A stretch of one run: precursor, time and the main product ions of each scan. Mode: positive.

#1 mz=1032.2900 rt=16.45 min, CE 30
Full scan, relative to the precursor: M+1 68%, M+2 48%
strong (>30%): 213.238 213.251 824.948
medium (5-30%): 72.883 75.883 85.904 202.065 417.229 450.949 666.558 700.177 782.819 873.194

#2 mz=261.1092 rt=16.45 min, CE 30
strong (>30%): 261.109
medium (5-30%): 89.057 173.081 257.914

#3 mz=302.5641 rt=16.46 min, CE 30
strong (>30%): 161.898 213.015 253.263

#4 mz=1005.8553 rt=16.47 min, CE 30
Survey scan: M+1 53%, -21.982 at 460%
strong (>30%): 705.588 1005.855
medium (5-30%): 211.151 211.164
weak (<5%): 307.962 701.752

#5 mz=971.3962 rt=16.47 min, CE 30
strong (>30%): 70.060 82.997 137.094 220.931 258.288 285.122 381.157 384.325 576.416 937.788

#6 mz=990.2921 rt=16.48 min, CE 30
strong (>30%): 68.948 73.047 75.044 91.058 110.895 167.055 179.019 241.092 301.057 308.031 371.732 405.048 543.912 632.872

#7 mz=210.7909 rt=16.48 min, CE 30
strong (>30%): 110.009 128.019 147.050 149.059
medium (5-30%): 86.993 105.003 105.034 116.922 146.029 151.169 161.892 165.061 170.065

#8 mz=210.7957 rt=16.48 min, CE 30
strong (>30%): 110.009 128.019 147.050 149.059
medium (5-30%): 56.992 86.993 90.977 105.003 115.107 135.137 146.029 190.825

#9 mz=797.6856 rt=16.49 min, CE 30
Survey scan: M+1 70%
strong (>30%): 97.076
weak (<5%): 113.107 515.369

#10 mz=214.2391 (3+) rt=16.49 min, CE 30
strong (>30%): 191.024 210.310 210.323
medium (5-30%): 50.568 54.513 73.802 80.277 86.346 88.076 95.086 104.735 117.097 120.928 134.091 154.122 221.804 270.459 270.928 302.550 302.569 386.067 422.030 423.006 473.066 517.996 519.348 526.640 590.257 593.876

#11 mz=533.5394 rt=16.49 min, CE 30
strong (>30%): 69.045 533.539
medium (5-30%): 57.070 473.254
weak (<5%): 56.954 77.907 126.942 231.989 309.253 341.220 379.779

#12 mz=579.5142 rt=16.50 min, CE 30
strong (>30%): 69.045 73.047 93.037 94.913 148.946 167.055 191.034 383.094 390.888

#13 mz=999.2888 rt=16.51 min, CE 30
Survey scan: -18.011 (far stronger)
strong (>30%): 119.838 384.325 536.376 701.727
medium (5-30%): 79.004 90.915 113.136 134.848 169.109 211.067 244.217 733.863

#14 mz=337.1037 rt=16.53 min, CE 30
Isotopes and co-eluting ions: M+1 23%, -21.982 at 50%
strong (>30%): 337.104
medium (5-30%): 58.004 64.089 66.061 76.016 165.009 267.849 286.785

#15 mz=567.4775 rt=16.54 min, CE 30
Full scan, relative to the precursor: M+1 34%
strong (>30%): 210.166 567.481
medium (5-30%): 69.045 81.070 210.155 210.188 296.698 380.332 549.477 553.035

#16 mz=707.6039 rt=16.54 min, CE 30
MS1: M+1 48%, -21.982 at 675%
strong (>30%): 707.604
weak (<5%): 61.998 77.107 119.079 137.022 167.055 346.934 397.408 400.397 476.345 699.982

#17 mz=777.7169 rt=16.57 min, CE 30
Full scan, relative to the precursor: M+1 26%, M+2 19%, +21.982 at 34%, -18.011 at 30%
strong (>30%): 97.076
medium (5-30%): 381.383 703.103
weak (<5%): 61.042 89.060 100.112 111.092 133.085 171.052 325.324 385.329

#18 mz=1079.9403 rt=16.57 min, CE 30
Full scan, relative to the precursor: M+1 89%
strong (>30%): 97.076
medium (5-30%): 211.203 211.216
weak (<5%): 384.325

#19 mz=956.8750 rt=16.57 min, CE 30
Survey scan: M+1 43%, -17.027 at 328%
strong (>30%): 384.325 701.795
medium (5-30%): 78.944 96.967 98.891 104.129 111.984 123.080 380.356 392.315 401.351 553.945 701.722 807.000 853.825

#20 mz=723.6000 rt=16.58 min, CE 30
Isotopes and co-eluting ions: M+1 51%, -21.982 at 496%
strong (>30%): 723.600
weak (<5%): 59.061 60.081 69.045 83.061 97.929 136.075 180.896 211.864 257.791 359.393 495.265 684.000 701.900

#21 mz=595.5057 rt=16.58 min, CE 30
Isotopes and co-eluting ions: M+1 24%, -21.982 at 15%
strong (>30%): 69.045 213.922 595.512
medium (5-30%): 65.056 167.055 384.861 394.276 506.317 534.778

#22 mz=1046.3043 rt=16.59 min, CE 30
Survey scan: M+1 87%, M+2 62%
strong (>30%): 83.061
weak (<5%): 84.064

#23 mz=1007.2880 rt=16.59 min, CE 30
strong (>30%): 210.902 705.588 706.591
medium (5-30%): 198.961 416.801 478.711 490.248 595.434 707.597

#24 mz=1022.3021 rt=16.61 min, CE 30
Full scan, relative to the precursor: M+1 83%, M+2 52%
strong (>30%): 83.061 384.326 702.666
medium (5-30%): 73.047 352.171 702.577

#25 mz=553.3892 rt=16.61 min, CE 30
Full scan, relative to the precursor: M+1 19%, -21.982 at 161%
strong (>30%): 57.070 75.027 95.086 103.097 158.025 214.756 220.061 274.856 313.180 350.970 366.807

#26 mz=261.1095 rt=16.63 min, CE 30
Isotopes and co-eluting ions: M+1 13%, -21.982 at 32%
strong (>30%): 261.109
medium (5-30%): 58.057 61.973 100.113 119.049 124.898 173.081

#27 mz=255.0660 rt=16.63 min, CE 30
strong (>30%): 177.008 255.066
medium (5-30%): 117.896 123.964 128.865 185.929 187.902 191.024 201.859 202.808 208.877

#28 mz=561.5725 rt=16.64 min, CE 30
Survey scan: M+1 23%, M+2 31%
strong (>30%): 69.045 210.183 210.199 561.570
medium (5-30%): 101.068 120.915 131.172 150.183 186.115 210.149 210.160 210.171 210.210

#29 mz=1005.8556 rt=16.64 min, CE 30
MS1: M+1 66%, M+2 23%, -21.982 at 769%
strong (>30%): 705.588 1005.854
medium (5-30%): 211.154 211.167
weak (<5%): 133.139 200.992 291.205

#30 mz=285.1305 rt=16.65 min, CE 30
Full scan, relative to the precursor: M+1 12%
strong (>30%): 97.076 189.102 210.223 210.235 243.083
medium (5-30%): 80.948 85.901 97.922 123.026 201.037 281.156 285.130

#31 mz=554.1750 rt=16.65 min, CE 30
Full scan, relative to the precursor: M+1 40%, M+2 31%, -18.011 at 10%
strong (>30%): 210.218 210.234
medium (5-30%): 71.086 73.047 87.045 91.058 129.123 137.156 142.984 165.991 174.829 210.206 210.245 210.268 214.273 223.063 355.068 499.427

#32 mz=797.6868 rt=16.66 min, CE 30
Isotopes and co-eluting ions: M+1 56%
strong (>30%): 97.076
weak (<5%): 213.035

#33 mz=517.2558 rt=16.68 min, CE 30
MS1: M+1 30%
strong (>30%): 517.256
medium (5-30%): 60.080 87.082 100.126 102.968 118.990 152.027 163.962 219.049 220.886 277.798 314.822

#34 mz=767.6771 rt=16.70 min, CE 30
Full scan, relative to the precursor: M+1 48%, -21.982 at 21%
strong (>30%): 83.061
medium (5-30%): 386.341
weak (<5%): 384.325

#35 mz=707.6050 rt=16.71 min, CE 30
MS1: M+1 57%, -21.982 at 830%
strong (>30%): 707.604
medium (5-30%): 702.357
weak (<5%): 69.045 184.941 269.740 346.654 399.427 477.992 609.545 679.214

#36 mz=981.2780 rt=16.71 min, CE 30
strong (>30%): 73.047 91.058 149.045 167.055 225.042 239.094 299.061 300.061 355.069 359.027 360.028
medium (5-30%): 114.073 221.084 222.083 224.744 226.044 240.094 281.051 285.009 286.009 341.017 342.016 344.977 356.071 384.326 415.035 516.812 701.844 718.253 873.277

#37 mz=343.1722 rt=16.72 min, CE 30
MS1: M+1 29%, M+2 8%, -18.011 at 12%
strong (>30%): 105.033 163.075 211.852 211.868 301.125 343.172
medium (5-30%): 80.086 161.847 211.093 232.872 241.069 249.759 277.009 283.116

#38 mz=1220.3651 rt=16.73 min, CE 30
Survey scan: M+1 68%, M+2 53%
strong (>30%): 91.058 285.009 299.061 355.069 356.068 359.027
medium (5-30%): 149.045 167.055 223.064 225.042 266.999 268.976 280.701 281.051 286.009 287.007 300.061 301.059 325.950 340.957 341.017 351.012 357.068 360.028 361.025 460.951 518.949 707.045

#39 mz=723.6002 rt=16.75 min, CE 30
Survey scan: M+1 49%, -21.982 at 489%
strong (>30%): 723.599
weak (<5%): 59.061 83.061 85.038 388.859 495.266 551.329 612.569 701.302 701.360

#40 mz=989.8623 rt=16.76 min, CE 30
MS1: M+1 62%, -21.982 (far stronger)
strong (>30%): 689.594 989.860
medium (5-30%): 90.128 120.121 161.816 188.910 191.203 219.275 330.773 709.832 709.896 836.866

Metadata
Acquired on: Thermo Q Exactive HF-X Orbitrap
Preparation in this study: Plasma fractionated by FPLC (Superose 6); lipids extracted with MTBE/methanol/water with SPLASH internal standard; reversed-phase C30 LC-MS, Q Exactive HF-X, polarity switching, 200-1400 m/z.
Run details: method: reversed phase C30, polarity switching; run type: pooled QC; sec fraction: QC Pool; material: Blood (plasma); chromatography: Reversed phase; Thermo Accucore C30 (150 x 2.1 mm, 2.6 µm)
Project: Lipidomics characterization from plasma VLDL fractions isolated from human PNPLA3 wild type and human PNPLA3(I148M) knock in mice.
